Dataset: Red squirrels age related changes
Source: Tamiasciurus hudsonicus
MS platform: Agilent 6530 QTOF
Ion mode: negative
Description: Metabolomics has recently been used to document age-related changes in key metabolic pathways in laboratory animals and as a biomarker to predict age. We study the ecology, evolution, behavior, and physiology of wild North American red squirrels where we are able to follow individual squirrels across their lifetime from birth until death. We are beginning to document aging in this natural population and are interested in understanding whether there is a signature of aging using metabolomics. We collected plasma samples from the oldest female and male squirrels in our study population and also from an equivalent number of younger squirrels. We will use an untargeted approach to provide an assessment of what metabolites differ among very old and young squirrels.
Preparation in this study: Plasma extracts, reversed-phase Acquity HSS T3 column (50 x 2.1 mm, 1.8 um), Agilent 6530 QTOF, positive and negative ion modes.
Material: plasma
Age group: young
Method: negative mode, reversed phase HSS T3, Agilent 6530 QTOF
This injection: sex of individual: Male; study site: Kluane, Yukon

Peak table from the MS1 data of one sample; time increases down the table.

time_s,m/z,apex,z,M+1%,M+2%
1428,902.539,2.8e3,1,50,-
1428,620.293,2.6e3,1,31,-
1428,710.599,1.5e3,1,49,-
1428,848.599,5.6e3,1,48,19
1428,818.555,4.9e3,1,51,-
1428,838.562,1.8e3,1,49,-
1428,828.549,1.4e3,1,54,-
1428,901.570,1.3e3,-,-,-
1429,833.549,3.9e3,-,-,-
1429,755.547,2.8e3,-,-,-
1429,619.289,7.3e3,-,-,-
1429,173.958,5.6e3,-,-,-
1429,890.604,3.6e3,1,53,-
1429,428.188,2.4e3,-,-,-
1429,481.331,1.6e3,-,-,-
1429,823.549,1.4e3,-,-,-
1429,221.906,1.4e3,-,-,-
1430,695.510,6.1e3,1,44,18
1430,685.480,4.7e3,1,44,43
1430,798.541,4.1e3,1,58,-
1430,207.923,2.6e3,-,-,-
1430,750.529,2.5e3,1,51,42
1430,874.600,1.8e3,1,52,-
1430,900.585,1.5e3,-,-,-
1430,148.928,1.5e3,-,-,-
1430,820.564,2.6e3,1,47,-
1430,843.549,1.5e3,-,-,-
1431,456.217,1.7e3,-,-,-
1431,487.305,1.4e3,-,-,-
1431,744.548,2.5e3,-,-,-
1431,944.543,1.6e3,1,53,57
1432,801.539,8.3e3,1,50,16
1432,954.567,5.7e3,1,56,-
1432,876.560,4.9e3,1,53,49
1432,869.535,3.1e3,-,-,-
1432,791.512,2.6e3,1,57,44
1432,784.548,1.8e3,1,60,-
1432,937.517,1.4e3,-,-,-
1432,806.547,1.3e3,1,71,-
1432,763.560,4.0e3,1,55,-
1432,859.524,1.8e3,-,-,-
1434,134.892,4.1e3,-,-,-
1434,132.868,2.9e3,-,-,-
1434,165.894,2.6e3,-,-,-
1434,98.939,2.2e3,-,-,-
1434,352.917,1.9e3,1,36,-
1434,115.956,1.4e3,-,-,-
1434,153.868,1.3e3,-,-,-
1435,293.179,5.7e3,1,19,-
1435,669.488,2.4e3,1,51,47
1435,679.514,2.2e3,1,54,-
1435,110.976,2.0e3,-,-,-
1435,121.905,1.8e3,-,-,-
1435,477.305,1.7e3,1,33,-
1435,576.473,1.3e3,1,55,-
1435,586.490,1.3e3,-,-,-
1435,163.898,6.9e3,-,-,-
1435,129.936,6.3e3,-,-,-
1435,860.558,2.6e3,-,-,-
1435,242.943,2.0e3,-,-,-
1435,378.920,1.3e3,-,-,-
1435,768.553,1.3e3,1,53,-
1436,173.926,7.2e3,-,-,-
1436,248.961,6.0e3,-,-,-
1436,871.589,5.2e3,1,44,-
1436,119.908,5.1e3,-,-,-
1436,128.949,2.3e3,-,-,-
1436,351.186,2.3e3,-,-,-
1436,938.567,2.2e3,1,69,-
1436,316.943,2.0e3,-,-,-
1436,211.918,1.4e3,-,-,-
1436,848.551,3.3e3,1,56,-
1436,205.840,2.1e3,-,-,-
1436,180.972,2.0e3,-,-,-
1436,201.887,1.9e3,-,-,-
1436,384.934,1.3e3,-,-,-
1436,799.552,1.3e3,-,-,-
1437,174.956,4.7e3,-,-,-
1437,842.522,2.1e3,1,55,-
1437,179.055,2.0e3,-,-,-
1437,215.032,1.7e3,-,-,-
1437,890.608,1.6e3,1,74,-
1437,226.978,1.4e3,-,-,-
1437,661.446,1.4e3,-,-,-
1437,544.450,1.4e3,1,41,32
1437,737.525,1.3e3,-,-,-
1437,734.538,7.6e3,1,48,-
1437,565.370,7.0e3,1,38,46
1437,764.511,2.6e3,1,46,-
1437,201.889,2.1e3,-,-,-
1437,207.836,2.0e3,-,-,-
1437,160.841,1.6e3,-,-,-
1437,162.839,1.5e3,-,-,-
1437,386.236,1.4e3,-,-,-
1438,348.945,3.6e3,-,-,-
1438,786.545,3.5e3,1,49,-
1438,134.865,3.0e3,-,-,-
1438,376.926,2.1e3,-,-,-
1439,362.946,5.6e3,1,30,-
1439,960.520,3.4e3,1,66,26
1439,882.507,2.3e3,-,-,-
1439,950.494,1.8e3,1,42,47
1439,812.547,1.7e3,-,-,-
1439,884.510,1.4e3,-,-,-
1440,814.517,7.5e3,1,50,44
1440,759.563,2.5e3,1,53,23
1440,219.953,1.4e3,-,-,-
1440,886.565,2.2e3,-,-,-
1441,102.944,1.8e3,-,-,-
1441,207.923,2.7e3,-,-,-
1441,746.535,1.9e3,-,-,-
1441,221.905,1.6e3,-,-,-
1441,138.896,1.4e3,-,-,-
1441,148.931,1.3e3,-,-,-
1442,173.959,5.6e3,-,-,-
1442,192.929,3.4e3,-,-,-
1442,203.972,3.1e3,1,23,-
1442,136.894,2.9e3,-,-,-
1442,138.894,1.8e3,-,-,-
1442,456.216,1.7e3,-,-,-
1442,182.899,1.4e3,-,-,-
1442,164.923,1.3e3,-,-,-
1442,231.931,4.1e3,-,-,-
1442,146.925,3.6e3,-,-,-
1442,836.550,2.7e3,1,45,51
1442,914.576,2.0e3,1,58,-
1442,428.188,1.7e3,1,46,-
1442,383.353,1.3e3,-,-,-
1443,735.562,2.0e3,-,-,-
1443,792.525,1.5e3,1,56,-
1443,487.306,1.5e3,-,-,-
1443,194.925,1.4e3,-,-,-
1443,868.536,4.2e3,1,48,-
1443,790.519,4.0e3,-,-,-
1443,936.521,1.4e3,1,72,-
1443,803.552,1.3e3,-,-,-
1444,886.547,2.0e3,-,-,-
1444,697.526,1.6e3,-,-,-
1444,895.504,1.5e3,-,-,-
1445,507.273,3.0e3,-,-,-
1445,580.496,2.9e3,-,-,-
1445,742.538,2.8e3,-,-,-
1445,820.566,2.5e3,1,55,-
1445,878.531,1.5e3,-,-,-
1445,518.290,1.4e3,-,-,-
1445,744.552,1.3e3,1,50,-
1445,766.540,1.7e3,1,54,-
1445,459.346,1.4e3,-,-,-
1446,833.517,7.7e3,1,54,22
1446,720.518,4.8e3,1,56,17
1446,877.526,2.8e3,-,-,-
1446,687.542,2.5e3,1,51,-
1447,825.555,1.4e3,-,-,-
1447,883.541,6.4e3,1,52,-
1447,874.557,6.2e3,1,56,23
1447,805.527,4.4e3,1,61,54
1447,868.559,3.9e3,1,57,-
1447,945.512,1.5e3,1,61,29
1448,873.517,2.0e3,-,-,-
1448,951.526,1.9e3,1,53,26
1448,942.539,1.5e3,1,56,20
1448,746.573,1.6e3,-,-,-
1448,898.510,1.4e3,1,62,-
1448,667.471,1.3e3,-,-,-
1449,590.492,5.1e3,1,36,40
1449,163.897,2.3e3,-,-,-
1449,880.534,2.1e3,1,55,-
1449,710.594,1.9e3,1,54,-
1449,936.529,1.4e3,-,-,-
1449,986.535,3.7e3,1,55,-
1449,362.945,2.9e3,1,32,-
1449,908.520,2.2e3,-,-,-
1449,119.908,1.7e3,-,-,-
1449,348.947,1.5e3,-,-,-
1449,910.519,1.4e3,1,46,-
1449,871.584,1.3e3,-,-,-
1450,677.500,1.9e3,1,49,23
1450,788.975,8.1e3,1,22,-
1450,856.534,3.4e3,-,-,-
1450,778.519,3.1e3,1,50,60
1450,595.380,2.6e3,1,29,37
1451,526.260,1.8e3,1,44,-
1451,598.506,1.7e3,1,40,-
1451,491.359,7.6e3,1,39,16
1451,512.281,7.1e3,1,40,14
1451,459.349,3.7e3,1,33,-
1452,487.260,6.3e3,-,-,-
1452,568.495,5.6e3,1,40,7
1452,700.495,1.7e3,1,62,-
1452,439.252,1.5e3,-,-,-
1452,485.260,1.2e3,-,-,-
1452,781.585,7.1e3,1,54,44
1452,385.333,2.4e3,1,28,-
1452,701.642,2.1e3,1,51,-
1452,700.489,1.5e3,-,-,-
1452,766.539,1.5e3,-,-,-
1452,862.821,1.3e3,-,-,-
1453,817.536,7.2e3,-,-,-
1453,982.748,3.7e3,1,68,-
1453,489.255,2.8e3,1,37,-
